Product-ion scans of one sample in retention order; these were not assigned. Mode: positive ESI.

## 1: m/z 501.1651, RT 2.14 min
#;Peak m/z;Relative
1;137.060;0.156
2;165.055;0.054
3;181.053;0.065
4;183.058;0.065
5;185.080;0.057
6;199.834;0.068
7;226.120;0.074
8;241.140;0.068
9;271.125;0.060
10;271.164;0.054
11;284.092;0.057
12;285.111;0.060
13;285.159;0.062
14;303.126;0.068
15;320.147;0.060
16;343.046;0.060
17;499.156;0.077
18;501.158;1.000

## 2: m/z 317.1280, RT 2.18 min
#;Peak m/z;Relative
1;131.048;0.108
2;133.065;0.119
3;149.060;0.169
4;167.069;0.138
5;171.099;1.000
6;185.080;0.122
7;194.056;0.349
8;195.063;0.143
9;197.082;0.857
10;208.074;0.148
11;209.081;0.669
12;219.100;0.138
13;223.098;0.106
14;227.093;0.339
15;235.093;0.127
16;251.093;0.182
17;263.091;0.302
18;281.101;0.384

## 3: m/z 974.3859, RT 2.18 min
#;Peak m/z;Relative
1;153.056;0.096
2;185.081;0.406
3;186.084;0.096
4;197.082;0.088
5;209.078;0.126
6;227.095;0.147
7;263.091;0.096
8;281.103;0.136
9;317.120;0.094
10;318.127;0.088
11;347.132;0.292
12;348.133;0.123
13;479.179;0.144
14;496.201;0.323
15;497.205;0.155
16;498.148;0.107
17;501.161;1.000
18;502.165;0.206

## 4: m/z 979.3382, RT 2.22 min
#;Peak m/z;Relative
1;200.087;0.045
2;204.018;0.040
3;231.071;0.049
4;274.072;0.057
5;303.050;0.037
6;320.008;0.051
7;480.086;0.038
8;483.192;0.042
9;497.205;0.044
10;498.168;0.045
11;501.090;0.040
12;501.158;1.000
13;502.162;0.462
14;503.159;0.105
15;507.725;0.044
16;737.235;0.059
17;815.246;0.047
18;942.570;0.049

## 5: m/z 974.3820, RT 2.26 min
#;Peak m/z;Relative
1;185.080;0.427
2;186.083;0.052
3;197.082;0.070
4;209.081;0.109
5;235.095;0.058
6;263.091;0.052
7;277.089;0.085
8;281.101;0.131
9;311.108;0.056
10;317.124;0.235
11;347.130;0.199
12;348.135;0.070
13;479.172;0.060
14;496.205;0.334
15;497.208;0.101
16;498.153;0.074
17;501.157;1.000
18;502.162;0.089

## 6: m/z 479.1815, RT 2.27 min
#;Peak m/z;Relative
1;115.039;0.220
2;133.050;0.248
3;163.062;0.153
4;185.079;0.624
5;194.055;0.419
6;197.082;0.489
7;209.081;0.792
8;221.081;0.156
9;227.091;1.000
10;251.091;0.397
11;251.126;0.474
12;263.089;0.217
13;281.102;0.826
14;282.102;0.174
15;299.110;0.395
16;311.109;0.162
17;312.125;0.171
18;317.123;0.162

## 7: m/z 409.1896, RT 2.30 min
#;Peak m/z;Relative
1;137.062;0.045
2;184.019;0.041
3;191.137;0.039
4;205.053;0.039
5;210.126;0.078
6;211.098;0.043
7;213.107;0.043
8;233.074;0.037
9;235.110;0.053
10;239.092;0.049
11;276.179;0.051
12;297.088;0.058
13;332.290;0.047
14;335.050;0.045
15;341.104;0.039
16;348.146;0.043
17;387.231;0.051
18;409.185;1.000

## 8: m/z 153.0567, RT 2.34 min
#;Peak m/z;Relative
1;93.036;0.100
2;99.033;0.069
3;112.046;0.086
4;113.959;0.089
5;122.032;0.131
6;123.081;0.127
7;125.061;0.849
8;125.098;0.072
9;126.057;0.124
10;126.089;0.082
11;126.855;0.076
12;131.036;0.086
13;137.096;0.082
14;140.041;0.076
15;141.034;0.076
16;151.037;0.144
17;151.078;0.072
18;153.055;1.000

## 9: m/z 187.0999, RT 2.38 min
#;Peak m/z;Relative
1;93.070;0.048
2;95.084;0.044
3;105.071;0.076
4;107.091;0.046
5;123.080;1.000
6;124.081;0.063
7;125.093;0.070
8;131.084;0.051
9;141.090;0.223
10;145.102;0.048
11;145.927;0.067
12;151.076;0.211
13;169.084;0.189
14;174.058;0.051
15;175.064;0.053
16;176.073;0.046
17;181.950;0.069
18;185.081;0.074

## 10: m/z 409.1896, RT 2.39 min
#;Peak m/z;Relative
1;98.072;0.313
2;98.982;0.328
3;105.033;0.298
4;110.022;0.313
5;124.038;1.000
6;208.056;0.328
7;209.082;0.463
8;211.095;0.313
9;223.091;0.313
10;225.081;0.313
11;237.105;0.313
12;244.053;0.313
13;247.090;0.313
14;250.074;0.716
15;267.080;0.313
16;268.084;0.388
17;361.065;0.313
18;406.674;0.343

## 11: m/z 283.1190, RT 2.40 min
#;Peak m/z;Relative
1;115.077;0.207
2;117.033;0.216
3;139.076;0.315
4;139.106;0.216
5;163.152;0.216
6;179.075;0.225
7;181.118;0.207
8;189.089;0.243
9;192.114;0.261
10;197.139;0.216
11;221.214;0.225
12;225.078;0.234
13;230.068;0.216
14;259.029;0.270
15;265.140;0.396
16;266.142;0.297
17;272.121;0.216
18;281.136;1.000

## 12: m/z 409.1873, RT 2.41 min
#;Peak m/z;Relative
1;105.033;0.074
2;106.029;0.138
3;124.043;0.064
4;136.061;0.074
5;137.065;0.086
6;144.086;0.068
7;198.031;0.064
8;209.078;0.074
9;249.089;0.074
10;250.070;0.163
11;251.075;0.114
12;263.122;0.064
13;267.058;0.068
14;268.088;0.138
15;388.229;0.083
16;389.048;0.068
17;394.684;0.083
18;409.182;1.000

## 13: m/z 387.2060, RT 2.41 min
#;Peak m/z;Relative
1;95.085;0.079
2;105.070;0.127
3;113.060;0.127
4;123.082;0.185
5;135.116;0.096
6;149.095;0.223
7;151.080;0.071
8;161.131;0.129
9;163.110;0.129
10;165.126;0.081
11;181.057;0.063
12;189.126;0.216
13;207.138;1.000
14;208.139;0.132
15;225.148;0.074
16;232.081;0.079
17;371.225;0.213
18;385.218;0.086

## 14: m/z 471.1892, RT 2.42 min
#;Peak m/z;Relative
1;147.080;0.065
2;173.055;0.070
3;181.043;0.065
4;191.082;0.091
5;209.084;0.070
6;246.107;0.062
7;258.073;0.062
8;261.036;0.076
9;268.076;0.062
10;277.136;0.062
11;281.132;0.067
12;305.068;0.067
13;314.057;0.065
14;350.104;0.070
15;362.116;0.065
16;457.190;0.065
17;469.169;0.097
18;471.186;1.000

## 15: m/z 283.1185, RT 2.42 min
#;Peak m/z;Relative
1;95.091;0.385
2;118.039;0.323
3;121.070;0.400
4;122.109;0.400
5;151.107;0.585
6;153.054;0.323
7;167.030;0.415
8;168.077;0.338
9;181.097;0.369
10;187.167;0.338
11;201.132;0.369
12;219.040;0.385
13;227.087;0.338
14;249.198;0.354
15;265.137;0.385
16;265.259;0.338
17;281.093;0.446
18;281.136;1.000

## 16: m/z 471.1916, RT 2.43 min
#;Peak m/z;Relative
1;123.047;0.441
2;149.057;0.412
3;159.052;0.309
4;167.030;0.353
5;181.046;0.338
6;182.112;0.324
7;185.048;0.309
8;207.067;0.324
9;208.062;0.324
10;215.142;0.529
11;226.075;0.338
12;235.095;0.368
13;244.078;0.382
14;279.108;0.338
15;283.107;0.338
16;283.154;1.000
17;284.153;0.441
18;461.084;0.338

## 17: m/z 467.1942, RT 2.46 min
#;Peak m/z;Relative
1;114.994;0.048
2;134.058;0.046
3;134.934;0.050
4;183.085;0.048
5;209.072;0.046
6;239.084;0.059
7;250.068;0.063
8;251.126;0.044
9;265.144;0.069
10;267.150;0.063
11;281.139;0.076
12;283.154;0.061
13;356.103;0.048
14;383.180;0.046
15;464.167;0.055
16;464.257;0.044
17;464.711;0.046
18;467.189;1.000

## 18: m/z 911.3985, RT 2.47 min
#;Peak m/z;Relative
1;121.067;0.039
2;204.035;0.030
3;220.139;0.030
4;239.010;0.032
5;247.153;0.032
6;265.145;0.056
7;266.147;0.044
8;285.081;0.035
9;369.088;0.047
10;446.210;0.045
11;449.179;0.065
12;466.127;0.032
13;467.132;0.032
14;467.190;1.000
15;468.191;0.192
16;469.192;0.106
17;470.169;0.038
18;590.654;0.038

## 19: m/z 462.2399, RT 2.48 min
#;Peak m/z;Relative
1;105.072;0.055
2;111.042;0.065
3;133.069;0.081
4;135.116;0.057
5;141.071;0.065
6;159.115;0.062
7;171.083;0.052
8;175.073;0.057
9;181.073;0.078
10;211.103;0.073
11;221.066;0.055
12;247.137;0.099
13;265.142;1.000
14;266.146;0.221
15;275.130;0.060
16;277.079;0.057
17;363.176;0.062
18;415.093;0.055

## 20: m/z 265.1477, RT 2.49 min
#;Peak m/z;Relative
1;95.050;0.448
2;111.043;0.646
3;112.044;0.333
4;119.085;0.406
5;144.093;0.354
6;147.084;0.406
7;155.107;0.396
8;159.079;0.437
9;175.074;0.844
10;187.115;0.427
11;189.087;0.364
12;191.106;0.479
13;193.086;1.000
14;205.085;0.354
15;207.099;0.458
16;231.127;0.417
17;247.132;0.385
18;249.115;0.511

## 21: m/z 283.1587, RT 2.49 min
#;Peak m/z;Relative
1;97.995;0.206
2;107.046;0.178
3;110.981;0.158
4;128.067;0.178
5;141.057;0.171
6;157.052;0.158
7;193.066;0.171
8;199.112;0.185
9;204.077;0.164
10;242.077;0.164
11;245.082;0.164
12;247.131;0.240
13;247.242;0.178
14;248.145;0.171
15;259.080;0.164
16;265.140;0.479
17;268.153;0.164
18;281.136;1.000

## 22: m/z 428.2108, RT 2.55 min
#;Peak m/z;Relative
1;121.065;0.074
2;123.046;0.074
3;124.961;0.081
4;125.001;0.151
5;184.074;0.132
6;185.113;0.077
7;205.070;0.074
8;249.148;0.074
9;261.068;0.074
10;262.071;0.077
11;263.073;0.096
12;295.087;0.074
13;311.119;0.103
14;371.238;0.081
15;410.166;0.081
16;410.198;0.088
17;410.266;0.085
18;428.204;1.000

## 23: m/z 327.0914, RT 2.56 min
#;Peak m/z;Relative
1;123.044;0.213
2;124.052;0.180
3;133.058;0.200
4;147.043;0.480
5;153.093;0.240
6;169.083;0.193
7;175.038;1.000
8;177.054;0.580
9;185.135;0.187
10;205.057;0.374
11;217.048;0.340
12;285.278;0.947
13;286.281;0.253
14;287.281;0.207
15;307.153;0.220
16;309.078;0.313
17;325.112;0.207
18;325.162;0.300

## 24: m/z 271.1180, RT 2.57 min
#;Peak m/z;Relative
1;98.035;0.781
2;105.007;0.656
3;116.001;0.844
4;123.117;0.844
5;133.104;0.687
6;139.038;1.000
7;139.078;0.718
8;140.849;0.687
9;164.154;0.750
10;169.088;0.718
11;191.106;0.750
12;209.121;0.656
13;211.974;0.750
14;228.043;0.687
15;237.108;0.687
16;239.093;0.718
17;247.228;0.781
18;269.118;0.718

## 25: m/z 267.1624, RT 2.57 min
#;Peak m/z;Relative
1;91.055;0.349
2;94.041;0.277
3;120.078;0.277
4;127.044;0.325
5;127.079;0.337
6;128.045;0.301
7;128.063;0.325
8;157.085;0.446
9;167.107;0.277
10;191.002;0.277
11;195.076;0.313
12;213.111;1.000
13;214.063;0.277
14;231.123;0.747
15;249.115;0.301
16;249.151;0.361
17;265.106;0.397
18;265.140;0.879

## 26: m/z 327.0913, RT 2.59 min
#;Peak m/z;Relative
1;113.971;0.099
2;119.051;0.174
3;119.089;0.095
4;121.033;0.150
5;123.044;0.229
6;147.042;0.138
7;160.051;0.099
8;163.038;0.134
9;175.039;0.680
10;176.043;0.178
11;205.053;0.119
12;217.048;0.138
13;267.268;0.194
14;285.279;0.470
15;303.295;0.142
16;309.072;0.146
17;325.161;0.308
18;327.087;1.000

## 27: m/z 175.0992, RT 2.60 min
#;Peak m/z;Relative
1;111.081;0.422
2;112.018;0.061
3;127.077;0.066
4;129.092;0.141
5;130.087;0.076
6;132.003;0.073
7;135.079;0.056
8;139.077;0.237
9;142.062;0.061
10;143.029;0.068
11;144.999;0.056
12;147.033;0.061
13;150.014;0.058
14;152.036;0.063
15;152.059;0.066
16;157.087;1.000
17;158.087;0.096
18;175.098;0.298

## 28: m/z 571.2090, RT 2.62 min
#;Peak m/z;Relative
1;153.059;0.228
2;181.049;1.000
3;182.051;0.103
4;199.061;0.314
5;211.092;0.119
6;229.112;0.099
7;239.091;0.167
8;253.109;0.170
9;283.150;0.106
10;319.119;0.266
11;320.116;0.157
12;325.164;0.131
13;337.126;0.228
14;338.134;0.128
15;343.102;0.417
16;344.098;0.103
17;393.141;0.103
18;569.196;0.263

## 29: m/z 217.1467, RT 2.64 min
#;Peak m/z;Relative
1;95.087;0.102
2;123.077;0.151
3;125.095;0.233
4;153.056;0.106
5;154.039;0.180
6;157.037;0.106
7;159.071;0.114
8;163.048;0.098
9;172.840;0.114
10;179.106;0.110
11;183.101;0.135
12;185.122;0.110
13;196.088;0.176
14;197.045;0.131
15;199.094;0.139
16;205.089;0.131
17;215.134;0.147
18;217.143;1.000

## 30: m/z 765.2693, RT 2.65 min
#;Peak m/z;Relative
1;98.974;0.048
2;203.071;0.054
3;217.079;0.056
4;249.117;0.088
5;251.028;0.054
6;265.104;0.071
7;266.114;0.140
8;267.132;0.071
9;279.095;0.048
10;421.097;0.048
11;465.192;0.056
12;583.179;0.061
13;587.156;0.073
14;682.064;0.052
15;682.220;0.081
16;682.710;0.054
17;704.273;0.056
18;765.258;1.000

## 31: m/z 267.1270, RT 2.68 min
#;Peak m/z;Relative
1;115.055;0.061
2;116.063;0.039
3;128.062;0.044
4;129.069;0.035
5;141.069;0.062
6;159.080;0.041
7;161.061;0.029
8;171.043;0.028
9;187.076;0.079
10;204.080;0.041
11;219.102;0.055
12;231.103;0.032
13;237.112;0.025
14;249.112;1.000
15;249.149;0.036
16;250.115;0.246
17;251.119;0.032
18;265.142;0.061

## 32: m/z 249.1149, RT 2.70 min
#;Peak m/z;Relative
1;115.055;0.237
2;116.062;0.123
3;117.070;0.092
4;118.076;0.117
5;128.061;0.203
6;138.917;0.095
7;155.059;0.098
8;157.066;0.182
9;159.081;0.154
10;173.995;0.083
11;187.074;0.148
12;203.073;0.083
13;204.079;0.175
14;207.102;0.086
15;217.090;0.080
16;221.118;0.089
17;234.087;0.074
18;249.111;1.000

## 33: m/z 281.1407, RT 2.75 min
#;Peak m/z;Relative
1;111.082;0.114
2;123.040;0.106
3;127.082;0.102
4;135.082;0.127
5;165.060;0.106
6;165.094;0.178
7;167.117;0.106
8;185.048;0.106
9;185.097;0.102
10;198.140;0.097
11;234.115;0.097
12;243.054;0.097
13;251.124;0.136
14;263.128;0.140
15;265.141;0.182
16;271.141;0.106
17;279.127;0.263
18;281.138;1.000

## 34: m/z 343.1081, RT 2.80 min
#;Peak m/z;Relative
1;97.027;0.042
2;105.035;0.026
3;109.027;0.028
4;123.005;0.034
5;125.022;0.044
6;138.031;0.043
7;140.046;0.032
8;145.050;0.048
9;153.056;0.034
10;155.070;0.030
11;163.076;0.052
12;181.050;1.000
13;182.053;0.137
14;199.060;0.077
15;283.079;0.036
16;325.092;0.204
17;341.196;0.055
18;343.103;0.039

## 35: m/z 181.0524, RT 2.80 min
#;Peak m/z;Relative
1;95.013;0.060
2;95.050;0.031
3;97.059;0.047
4;107.013;0.034
5;108.019;0.083
6;110.036;0.036
7;123.042;0.034
8;125.062;0.034
9;138.031;0.058
10;138.058;0.035
11;147.063;0.035
12;150.031;0.044
13;153.055;0.137
14;155.112;0.039
15;159.066;0.038
16;165.083;0.042
17;171.063;0.055
18;181.050;1.000

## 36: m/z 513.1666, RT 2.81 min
#;Peak m/z;Relative
1;123.045;0.060
2;137.060;0.122
3;138.065;0.058
4;139.035;0.104
5;140.046;0.097
6;153.053;0.168
7;181.049;1.000
8;182.052;0.136
9;199.058;0.189
10;251.125;0.081
11;283.152;0.127
12;284.154;0.076
13;302.866;0.065
14;325.093;0.152
15;326.098;0.069
16;343.102;0.210
17;344.100;0.065
18;501.151;0.058

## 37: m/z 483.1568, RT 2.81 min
#;Peak m/z;Relative
1;110.035;0.037
2;138.029;0.039
3;140.048;0.043
4;151.041;0.063
5;153.056;0.067
6;166.027;0.036
7;181.050;1.000
8;182.053;0.113
9;183.058;0.041
10;199.057;0.077
11;203.072;0.036
12;207.062;0.051
13;231.064;0.174
14;249.071;0.047
15;283.080;0.045
16;301.092;0.036
17;325.092;0.122
18;343.105;0.111

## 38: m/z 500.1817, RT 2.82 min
#;Peak m/z;Relative
1;123.045;0.066
2;133.058;0.044
3;141.057;0.044
4;153.056;0.133
5;181.049;1.000
6;182.052;0.173
7;199.059;0.166
8;200.062;0.049
9;209.158;0.040
10;214.107;0.042
11;259.086;0.042
12;313.092;0.056
13;325.091;0.096
14;343.101;0.416
15;344.102;0.044
16;351.068;0.049
17;361.092;0.045
18;401.112;0.044

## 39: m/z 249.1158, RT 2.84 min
#;Peak m/z;Relative
1;115.054;0.163
2;116.060;0.049
3;128.060;0.060
4;129.071;0.064
5;131.084;0.051
6;141.069;0.120
7;144.061;0.044
8;159.082;0.067
9;161.057;0.049
10;161.098;0.053
11;173.056;0.050
12;187.076;0.121
13;188.079;0.060
14;189.090;0.098
15;221.081;0.060
16;221.113;0.059
17;231.103;0.055
18;249.112;1.000

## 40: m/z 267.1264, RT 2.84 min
#;Peak m/z;Relative
1;115.054;0.222
2;116.061;0.140
3;117.070;0.057
4;128.061;0.099
5;129.069;0.090
6;141.069;0.169
7;144.054;0.067
8;145.066;0.079
9;159.080;0.071
10;171.044;0.080
11;173.061;0.072
12;187.076;0.148
13;189.094;0.061
14;219.097;0.074
15;221.112;0.066
16;249.113;1.000
17;250.115;0.208
18;265.143;0.164

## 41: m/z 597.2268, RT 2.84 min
#;Peak m/z;Relative
1;127.039;0.167
2;133.065;0.175
3;179.069;0.146
4;181.052;0.163
5;187.078;0.134
6;204.077;0.167
7;233.077;0.203
8;249.112;1.000
9;263.089;0.146
10;267.126;0.435
11;281.102;0.134
12;337.104;0.142
13;347.151;0.130
14;399.149;0.175
15;417.152;0.272
16;421.191;0.203
17;435.162;0.468
18;579.203;0.175

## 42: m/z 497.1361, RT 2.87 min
#;Peak m/z;Relative
1;123.043;0.033
2;140.047;0.035
3;153.056;0.068
4;167.069;0.022
5;181.050;1.000
6;182.052;0.103
7;183.054;0.035
8;199.060;0.130
9;267.157;0.043
10;325.091;0.136
11;327.099;0.022
12;337.105;0.026
13;343.102;0.242
14;344.107;0.047
15;345.112;0.020
16;347.113;0.028
17;495.189;0.066

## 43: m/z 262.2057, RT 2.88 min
#;Peak m/z;Relative
1;110.104;0.033
2;125.091;0.036
3;127.112;0.099
4;130.026;0.039
5;145.020;0.036
6;149.098;0.040
7;154.075;0.078
8;163.028;0.038
9;169.121;0.040
10;182.107;1.000
11;183.110;0.046
12;201.080;0.032
13;209.154;0.192
14;217.054;0.031
15;219.092;0.058
16;227.165;0.188
17;228.164;0.079
18;235.063;0.081

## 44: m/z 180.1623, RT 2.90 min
#;Peak m/z;Relative
1;89.058;0.046
2;100.990;0.047
3;101.095;0.151
4;107.071;0.863
5;108.074;0.067
6;119.054;0.111
7;126.042;0.110
8;128.058;0.056
9;141.068;0.065
10;145.017;0.110
11;145.122;0.072
12;154.076;0.355
13;157.053;0.058
14;163.028;0.151
15;163.133;1.000
16;164.137;0.172
17;165.139;0.058
18;175.063;0.119

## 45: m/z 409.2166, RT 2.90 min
#;Peak m/z;Relative
1;113.027;0.190
2;114.101;0.071
3;129.026;0.116
4;131.038;0.137
5;147.038;0.116
6;149.048;0.107
7;185.113;0.146
8;191.115;0.107
9;237.101;0.098
10;239.075;0.077
11;247.085;1.000
12;248.093;0.140
13;265.098;0.322
14;266.097;0.110
15;282.102;0.074
16;363.208;0.104
17;407.198;0.077
18;409.222;0.095

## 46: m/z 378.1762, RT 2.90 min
#;Peak m/z;Relative
1;100.968;0.120
2;116.963;0.129
3;144.990;0.158
4;152.047;0.108
5;160.991;0.116
6;172.018;0.178
7;178.999;0.112
8;191.036;0.108
9;201.084;0.112
10;217.054;0.344
11;235.063;0.398
12;236.067;0.183
13;279.124;0.104
14;301.105;0.104
15;334.148;0.224
16;335.149;0.125
17;376.174;0.212
18;378.171;1.000

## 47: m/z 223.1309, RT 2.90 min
#;Peak m/z;Relative
1;99.027;0.059
2;107.071;0.186
3;109.102;0.059
4;115.005;0.067
5;133.031;0.059
6;137.100;0.059
7;151.036;0.062
8;151.071;0.070
9;163.133;1.000
10;163.175;0.062
11;164.135;0.090
12;165.136;0.072
13;173.089;0.064
14;181.067;0.059
15;187.104;0.059
16;207.134;0.106
17;209.150;0.064
18;223.133;0.175

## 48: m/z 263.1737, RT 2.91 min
#;Peak m/z;Relative
1;129.022;0.124
2;131.036;0.121
3;148.954;0.070
4;154.073;0.199
5;175.065;0.073
6;182.107;1.000
7;183.109;0.121
8;184.102;0.138
9;201.080;0.101
10;202.077;0.070
11;217.053;0.124
12;219.088;0.149
13;227.160;0.202
14;232.037;0.185
15;235.066;0.194
16;237.105;0.188
17;243.124;0.129
18;244.162;0.090

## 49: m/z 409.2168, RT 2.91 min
#;Peak m/z;Relative
1;104.992;0.095
2;109.034;0.084
3;111.011;0.153
4;113.029;0.109
5;119.083;0.088
6;129.021;0.084
7;131.038;0.128
8;137.060;0.106
9;177.066;0.095
10;179.000;0.091
11;193.073;0.113
12;235.106;0.088
13;247.087;1.000
14;249.108;0.091
15;265.094;0.248
16;331.121;0.099
17;363.207;0.117
18;409.219;0.117

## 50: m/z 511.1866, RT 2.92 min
#;Peak m/z;Relative
1;140.047;0.052
2;141.067;0.035
3;151.035;0.054
4;153.056;0.051
5;171.066;0.042
6;181.050;0.717
7;182.056;0.088
8;199.063;0.083
9;247.109;0.039
10;259.098;0.055
11;267.157;1.000
12;268.161;0.188
13;277.106;0.117
14;325.091;0.087
15;326.106;0.035
16;343.104;0.303
17;350.081;0.033
18;411.020;0.036

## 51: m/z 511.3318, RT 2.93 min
#;Peak m/z;Relative
1;123.045;0.021
2;181.049;0.141
3;267.157;1.000
4;268.159;0.157
5;269.169;0.032
6;343.100;0.063

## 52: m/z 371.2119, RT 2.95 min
#;Peak m/z;Relative
1;99.047;0.049
2;107.086;0.078
3;121.100;0.126
4;124.083;0.056
5;133.100;0.204
6;135.080;0.105
7;137.095;0.078
8;145.051;0.093
9;149.131;0.134
10;151.111;0.103
11;165.125;0.060
12;191.142;0.369
13;209.153;1.000
14;210.159;0.173
15;211.165;0.080
16;301.091;0.070
17;353.198;0.062
18;369.223;0.212

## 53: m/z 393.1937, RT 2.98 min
#;Peak m/z;Relative
1;97.067;0.568
2;100.970;0.649
3;123.044;0.622
4;137.059;0.757
5;141.069;0.568
6;155.038;0.622
7;169.043;0.595
8;178.089;0.703
9;193.140;0.649
10;195.051;0.622
11;226.087;0.676
12;235.065;0.595
13;247.095;0.622
14;264.125;0.595
15;281.094;0.703
16;286.110;1.000
17;359.149;0.622
18;375.255;0.595

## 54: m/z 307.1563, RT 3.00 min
#;Peak m/z;Relative
1;109.100;0.463
2;131.036;0.500
3;141.071;0.445
4;183.133;0.426
5;193.090;0.500
6;209.167;0.445
7;211.074;0.889
8;229.065;0.445
9;233.088;0.482
10;234.154;0.463
11;245.133;0.463
12;247.145;0.463
13;248.067;0.482
14;249.095;0.518
15;263.101;1.000
16;291.100;0.870
17;292.103;0.685
18;305.134;0.834

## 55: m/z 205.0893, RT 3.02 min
#;Peak m/z;Relative
1;101.042;0.103
2;102.045;0.360
3;115.054;0.521
4;117.070;0.264
5;118.085;0.113
6;127.055;0.084
7;128.059;0.199
8;129.048;0.084
9;130.042;0.093
10;143.050;0.174
11;145.064;0.646
12;147.045;0.161
13;155.060;0.154
14;173.059;1.000
15;174.063;0.103
16;185.076;0.080
17;190.063;0.473
18;205.086;0.383

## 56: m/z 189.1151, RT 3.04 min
#;Peak m/z;Relative
1;93.070;0.035
2;97.101;0.227
3;101.095;0.038
4;107.085;0.266
5;108.087;0.035
6;109.099;0.039
7;125.019;0.036
8;125.097;1.000
9;126.100;0.181
10;133.101;0.054
11;135.081;0.187
12;136.080;0.033
13;143.105;0.069
14;147.043;0.045
15;153.089;0.142
16;171.102;0.686
17;172.103;0.036
18;189.112;0.384

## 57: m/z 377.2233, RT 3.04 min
#;Peak m/z;Relative
1;97.101;0.058
2;107.086;0.042
3;117.070;0.026
4;125.096;0.135
5;126.100;0.044
6;135.078;0.038
7;143.111;0.044
8;153.091;0.029
9;171.102;1.000
10;172.105;0.103
11;173.111;0.034
12;177.053;0.021
13;177.091;0.037
14;179.072;0.038
15;189.113;0.897
16;190.116;0.121
17;191.116;0.033
18;248.145;0.046

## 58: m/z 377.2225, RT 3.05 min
#;Peak m/z;Relative
1;97.100;0.023
2;125.096;0.147
3;126.099;0.030
4;135.081;0.028
5;153.095;0.028
6;171.102;1.000
7;172.104;0.105
8;179.072;0.031
9;181.046;0.026
10;189.113;0.911
11;190.115;0.088
12;221.096;0.027
13;225.039;0.021
14;248.138;0.025
15;289.202;0.021
16;323.182;0.030
17;327.121;0.023
18;375.199;0.026

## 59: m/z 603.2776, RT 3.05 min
#;Peak m/z;Relative
1;171.036;0.060
2;191.038;0.070
3;209.048;0.199
4;227.060;0.300
5;228.064;0.034
6;245.069;0.296
7;263.080;0.247
8;264.084;0.048
9;265.102;0.045
10;281.091;0.048
11;307.148;0.033
12;325.203;0.034
13;415.165;1.000
14;416.171;0.185
15;417.173;0.116
16;419.160;0.031
17;431.130;0.031
18;433.177;0.082

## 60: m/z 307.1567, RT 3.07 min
#;Peak m/z;Relative
1;92.060;0.043
2;109.113;0.049
3;147.085;0.045
4;149.100;0.068
5;163.079;0.049
6;179.013;0.045
7;187.099;0.066
8;197.145;0.043
9;209.101;0.045
10;215.093;0.055
11;219.052;0.049
12;231.016;0.045
13;241.232;0.040
14;249.145;0.043
15;255.004;0.045
16;264.074;0.040
17;305.135;0.145
18;307.153;1.000

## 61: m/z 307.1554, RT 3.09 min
#;Peak m/z;Relative
1;109.100;0.422
2;123.083;0.444
3;123.948;0.444
4;151.112;0.689
5;157.102;0.511
6;167.068;0.489
7;170.070;0.422
8;180.071;0.467
9;202.106;0.489
10;209.153;0.444
11;227.146;0.444
12;231.996;0.578
13;247.086;0.400
14;248.084;0.489
15;261.171;0.533
16;264.135;0.533
17;291.156;0.511
18;305.136;1.000

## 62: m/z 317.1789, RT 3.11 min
#;Peak m/z;Relative
1;105.033;0.095
2;107.049;1.000
3;108.053;0.043
4;121.068;0.057
5;133.065;0.319
6;134.067;0.078
7;147.081;0.116
8;149.059;0.149
9;161.096;0.084
10;176.117;0.083
11;183.135;0.059
12;187.110;0.208
13;220.108;0.105
14;240.047;0.052
15;281.152;0.089
16;282.159;0.049
17;283.158;0.067
18;297.131;0.051

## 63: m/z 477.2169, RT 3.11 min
#;Peak m/z;Relative
1;107.049;1.000
2;122.036;0.141
3;137.062;0.353
4;151.072;0.129
5;171.085;0.178
6;175.077;0.282
7;187.111;0.245
8;225.088;0.133
9;279.138;0.158
10;281.158;0.523
11;282.157;0.145
12;287.130;0.137
13;299.165;0.154
14;305.155;0.282
15;331.152;0.203
16;343.152;0.203
17;355.156;0.120
18;363.157;0.129

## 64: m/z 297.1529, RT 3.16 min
#;Peak m/z;Relative
1;103.053;0.127
2;105.070;0.246
3;107.049;0.615
4;125.057;0.103
5;133.065;1.000
6;134.070;0.151
7;139.078;0.103
8;191.107;0.298
9;211.130;0.115
10;219.143;0.151
11;257.246;0.187
12;258.249;0.143
13;263.176;0.111
14;275.255;0.111
15;279.134;0.206
16;295.150;0.171
17;295.190;0.123
18;297.153;0.214

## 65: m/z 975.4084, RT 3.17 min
#;Peak m/z;Relative
1;91.010;0.041
2;107.048;0.114
3;167.076;0.045
4;279.144;0.052
5;315.163;0.052
6;317.165;0.046
7;343.127;0.041
8;415.064;0.045
9;494.240;0.050
10;495.236;0.059
11;499.193;1.000
12;500.198;0.343
13;501.199;0.079
14;503.113;0.045
15;504.126;0.062
16;718.270;0.043
17;818.280;0.041
18;849.273;0.046

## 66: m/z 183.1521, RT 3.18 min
#;Peak m/z;Relative
1;95.047;0.091
2;97.968;0.128
3;109.065;0.059
4;123.046;0.066
5;131.050;0.059
6;132.044;0.069
7;135.066;0.059
8;151.083;0.076
9;153.055;0.098
10;154.081;0.059
11;155.070;0.084
12;156.074;0.066
13;156.139;1.000
14;157.142;0.214
15;165.089;0.147
16;177.092;0.061
17;181.049;0.071
18;183.151;0.307

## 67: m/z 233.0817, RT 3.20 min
#;Peak m/z;Relative
1;96.090;0.035
2;96.963;0.031
3;113.058;0.039
4;119.087;0.031
5;127.120;0.039
6;128.063;0.055
7;147.049;0.032
8;155.060;0.034
9;166.070;0.039
10;167.102;0.031
11;189.127;0.031
12;192.069;0.047
13;200.087;0.035
14;233.078;1.000

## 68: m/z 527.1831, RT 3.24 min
#;Peak m/z;Relative
1;125.025;0.021
2;125.059;0.024
3;138.033;0.024
4;153.054;0.086
5;154.061;0.024
6;155.071;0.021
7;181.050;1.000
8;182.052;0.097
9;183.054;0.041
10;184.071;0.021
11;185.081;0.174
12;199.060;0.128
13;207.097;0.021
14;233.081;0.031
15;285.133;0.030
16;325.091;0.090
17;343.103;0.214
18;344.101;0.038

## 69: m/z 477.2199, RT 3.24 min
#;Peak m/z;Relative
1;194.072;0.071
2;199.075;0.073
3;211.079;0.202
4;213.093;0.073
5;219.077;0.077
6;223.077;0.118
7;224.086;0.077
8;225.093;0.120
9;232.086;0.071
10;233.094;0.086
11;237.092;0.185
12;241.088;0.107
13;267.154;0.097
14;279.138;0.621
15;280.142;0.176
16;297.149;1.000
17;298.153;0.170
18;315.155;0.112

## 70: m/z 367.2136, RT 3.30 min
#;Peak m/z;Relative
1;91.057;0.068
2;101.058;0.089
3;141.111;0.068
4;155.100;0.102
5;205.081;0.117
6;215.091;0.071
7;237.105;0.068
8;251.126;0.584
9;252.128;0.095
10;254.058;0.089
11;269.164;0.077
12;272.120;0.077
13;285.122;0.074
14;293.141;0.080
15;309.166;0.286
16;365.136;0.517
17;365.191;0.305
18;367.209;1.000

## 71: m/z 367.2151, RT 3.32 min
#;Peak m/z;Relative
1;161.079;0.166
2;163.076;0.207
3;168.080;0.152
4;175.095;0.172
5;211.092;0.193
6;217.067;0.159
7;251.125;1.000
8;252.132;0.276
9;265.105;0.172
10;265.139;0.214
11;291.166;0.248
12;309.165;0.607
13;310.176;0.159
14;347.197;0.214
15;349.193;0.179
16;365.139;0.979
17;365.192;0.758
18;365.244;0.186

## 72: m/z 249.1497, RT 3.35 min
#;Peak m/z;Relative
1;99.077;0.059
2;113.026;0.059
3;133.001;0.067
4;146.064;0.076
5;147.117;0.065
6;152.983;0.056
7;160.048;0.056
8;163.038;0.065
9;180.095;0.076
10;184.999;0.059
11;199.076;0.059
12;210.074;0.073
13;218.108;0.062
14;219.099;0.062
15;220.092;0.065
16;236.121;0.059
17;241.127;0.056
18;249.147;1.000

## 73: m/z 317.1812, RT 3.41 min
#;Peak m/z;Relative
1;101.064;0.096
2;107.049;1.000
3;129.051;0.139
4;133.064;0.185
5;143.109;0.139
6;149.058;0.158
7;179.069;0.104
8;179.116;0.112
9;183.102;0.100
10;187.111;0.220
11;201.111;0.390
12;202.118;0.127
13;209.117;0.189
14;227.131;0.151
15;229.092;0.104
16;245.094;0.108
17;270.127;0.135
18;283.153;0.382

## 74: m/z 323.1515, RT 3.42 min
#;Peak m/z;Relative
1;99.041;0.040
2;109.102;0.054
3;117.093;0.060
4;161.127;0.037
5;181.046;0.037
6;186.088;0.045
7;193.121;0.057
8;201.182;0.040
9;205.121;0.043
10;209.121;0.049
11;223.089;0.060
12;229.090;0.040
13;262.142;0.042
14;267.262;0.045
15;285.279;0.057
16;303.284;0.051
17;321.164;0.136
18;323.147;1.000

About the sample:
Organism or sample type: Homo sapiens
Mass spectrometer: maXis
Study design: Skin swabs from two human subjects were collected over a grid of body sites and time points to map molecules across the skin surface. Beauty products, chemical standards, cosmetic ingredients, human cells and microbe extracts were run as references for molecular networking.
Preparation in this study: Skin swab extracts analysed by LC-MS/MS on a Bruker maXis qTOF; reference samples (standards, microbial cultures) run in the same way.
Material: skin swab
Study: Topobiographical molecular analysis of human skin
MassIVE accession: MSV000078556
